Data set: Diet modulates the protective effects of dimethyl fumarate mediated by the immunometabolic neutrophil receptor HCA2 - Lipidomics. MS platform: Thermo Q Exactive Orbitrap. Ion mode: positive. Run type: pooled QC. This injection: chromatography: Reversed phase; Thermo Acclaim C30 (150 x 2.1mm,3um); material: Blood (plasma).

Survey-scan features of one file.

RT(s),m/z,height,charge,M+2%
210,511.276,9.3e5,-,-
210,950.605,7.9e5,-,-
210,592.725,5.7e5,-,-
210,578.050,5.6e5,-,-
210,595.386,5.0e5,3,-
210,389.970,4.5e5,-,-
210,617.409,3.7e5,-,-
210,828.597,3.0e5,-,-
212,601.062,7.7e6,3,-
212,862.051,2.0e6,2,-
212,751.943,1.1e6,2,-
212,760.457,8.7e5,2,-
212,730.430,6.6e5,-,-
212,610.063,6.0e5,-,-
212,740.545,4.8e5,-,-
212,738.443,4.6e5,-,-
212,784.572,4.0e5,-,-
212,891.565,2.6e5,-,-
215,586.387,5.0e6,3,-
215,818.025,2.7e6,2,-
215,840.038,2.4e6,1,-
215,796.012,2.3e6,2,-
215,571.712,2.3e6,3,-
215,557.036,9.5e5,3,-
215,1238.721,8.9e5,1,-
215,769.504,8.7e5,2,-
215,445.265,8.6e5,-,-
215,1282.747,7.2e5,-,-
215,747.492,6.1e5,-,-
215,841.540,5.4e5,-,-
215,581.044,4.4e5,-,-
215,566.373,3.6e5,-,-
215,1137.517,3.3e5,1,-
215,809.511,2.7e5,-,-
215,323.999,2.4e5,-,-
215,725.511,2.1e5,-,-
218,532.333,5.8e6,1,-
218,760.500,5.4e6,2,-
218,473.260,1.7e6,1,-
218,773.999,1.7e6,2,-
218,751.986,1.2e6,2,-
218,492.341,1.1e6,-,-
218,1125.518,7.7e5,-,-
218,1194.696,7.0e5,1,-
218,632.167,4.9e5,1,-
218,548.308,4.7e5,-,-
218,542.696,3.6e5,-,-
218,1111.500,3.2e5,-,-
218,729.973,3.2e5,2,-
218,1133.646,2.6e5,-,-
221,738.487,3.8e6,2,-
221,676.230,2.7e6,1,10
221,614.177,1.5e6,1,-
221,530.355,1.2e6,1,-
221,684.159,7.9e5,-,-
221,657.199,6.9e5,-,-
221,1150.672,5.8e5,1,-
221,1106.645,4.9e5,-,-
221,1231.338,4.3e5,-,-
221,728.123,3.8e5,-,-
221,656.165,3.6e5,-,-
221,1062.619,3.4e5,-,-
221,1247.331,3.4e5,1,-
221,698.211,3.0e5,-,-
221,482.402,1.8e5,-,-
223,508.373,8.7e6,1,-
223,536.367,4.1e6,1,6
223,716.474,2.1e6,2,-
223,694.461,9.8e5,2,-
223,369.381,8.5e5,-,-
223,558.349,6.4e5,-,-
223,672.448,5.3e5,2,-
223,601.330,4.2e5,-,-
223,706.141,3.8e5,-,-
223,556.394,3.4e5,-,-
223,631.158,2.2e5,-,-
223,1018.593,1.9e5,-,-
226,554.172,6.5e6,1,32
226,371.099,5.5e6,1,18
226,355.067,2.5e6,-,-
226,559.128,1.7e6,-,-
226,447.245,9.7e5,-,-
226,583.320,4.1e5,-,-
226,666.431,4.1e5,-,-
226,674.234,1.9e5,-,-
228,478.436,6.4e5,-,-
228,299.256,4.8e5,-,-
228,899.902,2.8e5,-,-
230,1140.536,2.5e6,-,-
230,574.383,2.1e6,1,-
230,428.371,1.9e6,1,-
230,1161.516,1.5e6,1,29
230,596.364,3.9e5,-,-
231,650.435,3.5e6,1,9
231,672.417,1.0e6,1,-
231,913.332,9.0e5,1,-
231,760.574,8.5e5,1,-
231,338.339,3.6e5,-,-
234,562.324,5.5e6,1,-
234,614.337,4.0e6,1,-
234,716.549,1.2e6,-,-
236,548.355,5.9e6,1,-
236,600.399,1.4e6,-,-
236,892.355,6.8e5,-,-
237,1139.534,4.4e6,-,-
237,869.369,1.1e6,-,-
237,524.235,9.4e5,-,-
239,1365.384,6.4e6,2,-
239,1085.682,5.3e6,1,15
239,808.029,5.2e6,2,-
239,1103.704,3.7e6,2,-
239,1661.055,2.4e6,-,-
239,1019.698,1.7e6,-,-
239,1138.201,1.7e6,-,-
243,1073.745,8.8e6,1,16
243,540.326,2.4e6,-,-
243,341.302,1.6e6,-,-
243,1205.684,1.2e6,-,-
243,842.024,1.1e6,2,-
243,1127.668,1.0e6,-,-
245,482.321,6.0e6,1,-
245,1095.727,5.4e6,1,-
245,1027.663,2.2e6,-,-
245,1005.681,1.7e6,-,-
245,915.598,9.5e5,-,-
245,871.572,9.0e5,-,-
245,496.417,8.0e5,-,-
246,572.365,3.8e6,1,-
246,891.349,9.8e5,-,-
246,513.292,9.2e5,-,-
249,594.409,2.5e6,1,-
249,526.286,8.2e5,1,-
249,282.277,7.5e5,-,-
249,465.232,6.6e5,-,-
249,604.307,4.4e5,-,-
251,576.400,8.8e5,1,-
251,740.548,2.4e5,-,-
251,696.521,1.8e5,-,-
252,386.323,4.1e5,-,-
252,338.340,3.7e5,-,-
252,362.301,2.9e5,-,-
254,408.306,5.6e5,-,-
254,266.171,2.2e5,-,-
255,628.192,4.6e6,1,39
255,371.099,4.0e5,1,15
255,424.280,3.0e5,-,-
255,355.068,2.8e5,-,-
255,974.658,2.1e5,2,-
255,445.118,2.1e5,1,-
255,1018.683,2.1e5,2,-
255,366.218,1.8e5,-,-
257,585.268,7.7e5,1,-
257,508.375,7.4e5,1,-
257,732.478,2.1e5,1,-
257,299.137,1.8e5,-,-
257,656.223,1.7e5,-,-
260,664.452,2.0e5,1,-
263,510.390,4.5e6,1,5
263,560.367,3.0e6,1,6
263,501.294,6.3e5,1,-
263,532.372,6.0e5,1,35
263,520.374,3.4e5,1,-
263,473.299,2.1e5,1,-
265,489.311,1.3e6,1,5
265,511.293,1.1e6,1,-
265,896.612,3.0e5,-,-
265,602.416,2.9e5,1,-
265,536.406,2.9e5,1,-
265,793.625,2.7e5,1,-
265,466.328,2.4e5,1,-
265,362.301,2.3e5,-,-
265,431.383,2.2e5,-,-
265,564.401,1.9e5,1,-
265,266.172,1.9e5,-,-
266,710.196,7.0e5,1,48
268,832.634,2.4e5,1,-
268,700.451,1.8e5,1,-
269,678.469,1.3e6,1,11
269,788.608,3.1e5,1,-
273,744.583,3.1e5,1,-
274,672.462,3.4e5,1,-
274,503.328,2.5e5,1,-
276,700.556,3.7e5,1,-
279,971.562,4.4e5,1,-
279,656.530,3.2e5,1,-
280,955.589,1.3e6,1,18
280,694.441,2.0e5,1,-
282,546.352,2.5e6,1,5
282,950.635,1.1e6,1,21
282,727.500,7.4e5,1,-
282,720.456,6.4e5,1,-
282,487.279,6.2e5,1,-
282,705.518,5.3e5,1,9
282,518.321,4.8e5,1,-
282,698.475,4.0e5,1,-
282,544.337,3.8e5,1,-
282,1029.674,3.5e5,1,24
282,615.458,2.8e5,1,-
282,542.321,2.8e5,-,-
282,612.503,2.7e5,1,-
282,455.333,2.4e5,-,-
282,656.470,2.3e5,-,-
282,437.359,2.3e5,-,-
282,749.482,1.7e5,-,-
283,339.153,1.8e5,-,-
286,790.558,4.7e5,1,15
286,812.540,3.1e5,1,-
287,574.383,8.8e6,1,5
287,578.417,3.7e6,1,7
287,600.398,2.0e6,1,-
287,515.310,1.3e6,1,-
287,642.370,3.6e5,1,-
287,590.357,3.2e5,1,-
287,568.477,3.0e5,-,-
287,838.558,2.5e5,1,-
287,457.959,2.0e5,-,-
287,541.325,1.9e5,-,-
289,644.425,5.1e6,1,7
289,641.461,2.1e6,1,8
289,619.480,1.6e6,1,8
289,712.412,3.6e5,1,-
289,788.543,3.3e5,1,-
289,534.390,3.2e5,-,-
289,585.351,2.6e5,-,-
289,524.450,2.5e5,1,-
289,810.524,1.9e5,-,-
289,660.399,1.7e5,-,-
291,622.443,9.0e6,1,7
291,702.212,1.0e6,1,48
291,379.281,5.3e5,1,-
292,413.265,5.2e5,1,-
292,667.477,3.2e5,-,-
293,645.495,7.8e5,1,9
293,480.425,1.8e5,-,-
297,393.296,2.6e6,1,4
297,412.320,2.2e5,-,-
297,409.270,1.8e5,-,-
298,1316.730,2.9e5,1,-
299,1006.660,9.6e5,1,23
299,604.432,8.7e5,1,8
299,1011.614,7.9e5,1,-
299,1027.589,2.3e5,1,-
299,381.296,2.0e5,-,-
301,999.575,1.6e6,1,24
301,473.317,1.2e6,1,-
301,511.281,9.8e5,1,-
301,552.308,9.5e5,1,-
301,579.269,7.7e5,1,-
301,647.256,7.5e5,1,-
301,369.350,6.7e5,1,-
301,1067.562,6.0e5,1,27
301,495.298,4.8e5,1,-
301,1487.867,3.7e5,1,-
301,368.424,3.4e5,1,-
301,715.244,3.3e5,1,-
301,1135.550,3.1e5,1,-
301,511.375,2.2e5,1,-
301,968.621,1.9e5,-,-
301,443.101,1.7e5,-,-
301,851.219,1.7e5,1,-
303,878.266,3.0e5,1,-
303,783.232,2.0e5,-,-
303,856.285,1.9e5,1,-
303,631.163,1.8e5,1,-
303,1187.688,1.8e5,-,-
305,1013.400,2.0e5,-,-
306,489.312,1.8e5,-,-
311,621.496,2.1e5,1,-
312,633.496,3.1e5,1,-
312,1002.394,2.2e5,-,-
314,934.640,4.2e6,1,20
314,955.569,4.1e6,1,26
314,939.595,4.0e6,1,22
314,1002.143,2.6e5,-,-
314,426.336,2.1e5,-,-
314,536.407,1.8e5,-,-
315,904.692,1.9e5,1,-
317,991.388,2.3e5,-,-
317,1024.156,2.0e5,-,-
317,1012.899,2.0e5,-,-
317,1036.422,1.7e5,-,-
318,860.667,2.7e5,1,-
318,592.433,2.6e5,1,-
318,1001.893,2.1e5,-,-
318,1047.177,2.0e5,-,-
320,566.418,5.8e5,1,-
320,980.381,2.4e5,-,-
321,564.438,6.6e5,1,-
321,1035.666,2.1e5,2,-
323,538.423,2.1e6,1,5
323,816.640,3.5e5,1,-
323,560.405,2.6e5,1,-
323,1024.660,2.0e5,1,-
323,979.626,1.8e5,2,-
324,424.320,2.5e5,-,-
324,990.634,1.7e5,2,-
326,1003.151,4.1e5,-,-
326,980.887,4.1e5,-,-
326,969.124,3.1e5,-,-
326,992.395,3.0e5,-,-
326,389.972,2.8e5,-,-
326,947.111,2.8e5,2,-
326,1013.906,2.8e5,2,-
326,968.873,2.7e5,2,-
326,979.879,2.6e5,-,-
326,913.840,2.1e5,-,-
326,935.601,2.0e5,2,-
328,772.614,4.9e5,1,-
328,1002.899,4.2e5,2,-
328,700.492,3.2e5,1,-
328,1025.164,3.0e5,-,-
328,946.860,2.6e5,2,-
328,451.339,2.6e5,-,-
328,935.853,2.5e5,2,-
328,981.641,2.3e5,-,-
330,866.570,2.5e5,-,-
330,510.451,1.8e5,-,-
331,728.588,4.6e5,1,-
333,776.232,6.3e5,1,51
333,981.138,4.7e5,1,-
333,969.628,3.5e5,2,-
333,981.389,3.5e5,-,-
333,958.117,3.4e5,-,-
333,925.098,2.9e5,-,-
333,833.048,2.9e5,-,-
333,925.349,2.5e5,-,-
333,990.886,2.4e5,-,-
333,914.092,2.0e5,-,-
333,902.833,2.0e5,-,-
334,991.893,4.3e5,-,-
334,969.880,4.2e5,2,-
334,948.119,4.2e5,-,-
334,948.370,3.2e5,-,-
334,957.866,2.6e5,2,-
334,590.454,2.1e5,1,-
334,948.622,2.1e5,-,-
334,1233.730,1.9e5,-,-
334,484.436,1.8e5,-,-
336,684.562,4.9e5,1,-
336,959.125,4.3e5,-,-
336,903.085,2.2e5,-,-
338,925.602,2.8e5,1,-
338,924.847,2.6e5,-,-
338,904.345,1.7e5,-,-
339,651.384,5.9e5,1,-
339,624.446,4.4e5,1,-
339,947.867,4.0e5,-,-
339,936.608,3.6e5,2,-
339,914.343,2.6e5,-,-
339,1016.331,2.1e5,-,-
339,1001.321,1.9e5,-,-
341,640.536,4.3e5,-,-
341,926.358,2.6e5,-,-
341,1031.006,2.5e5,-,-
341,903.589,2.4e5,2,-
341,959.629,2.1e5,-,-
341,855.061,2.0e5,-,-
341,881.072,1.9e5,2,-
343,441.297,7.6e5,1,-
343,915.100,3.8e5,-,-
343,937.364,3.2e5,-,-
343,844.055,2.7e5,2,-
343,971.970,2.3e5,3,-
343,853.643,2.2e5,1,-
343,957.295,2.1e5,3,-
343,986.645,1.9e5,3,-
345,647.512,9.1e6,1,9
345,755.560,2.7e6,1,15
345,782.497,2.4e6,1,15
345,760.515,2.0e6,1,13
345,480.277,1.1e6,1,-
345,850.485,7.7e5,1,-
345,738.533,7.4e5,1,-
345,498.288,6.5e5,1,-
345,918.472,6.4e5,1,-
345,925.855,5.3e5,-,-
345,774.564,5.2e5,1,-
345,926.106,4.7e5,-,-
345,796.548,4.0e5,1,-
345,737.482,3.9e5,1,-
345,462.267,3.8e5,-,-
345,750.508,3.7e5,1,-
345,1001.652,3.3e5,-,-
345,780.553,3.2e5,-,-
345,986.459,3.1e5,1,-
345,903.337,3.1e5,2,-
345,866.319,3.1e5,1,-
345,888.583,3.0e5,1,-
345,942.619,2.9e5,3,-
345,822.042,2.8e5,-,-
345,877.326,2.8e5,2,-
345,928.279,2.7e5,-,-
345,888.332,2.1e5,-,-
345,910.596,1.9e5,1,-
345,899.338,1.9e5,-,-
345,892.078,1.8e5,2,-
345,908.443,1.8e5,-,-
345,1228.460,1.8e5,-,-
345,840.456,1.8e5,-,-
345,867.475,1.7e5,-,-
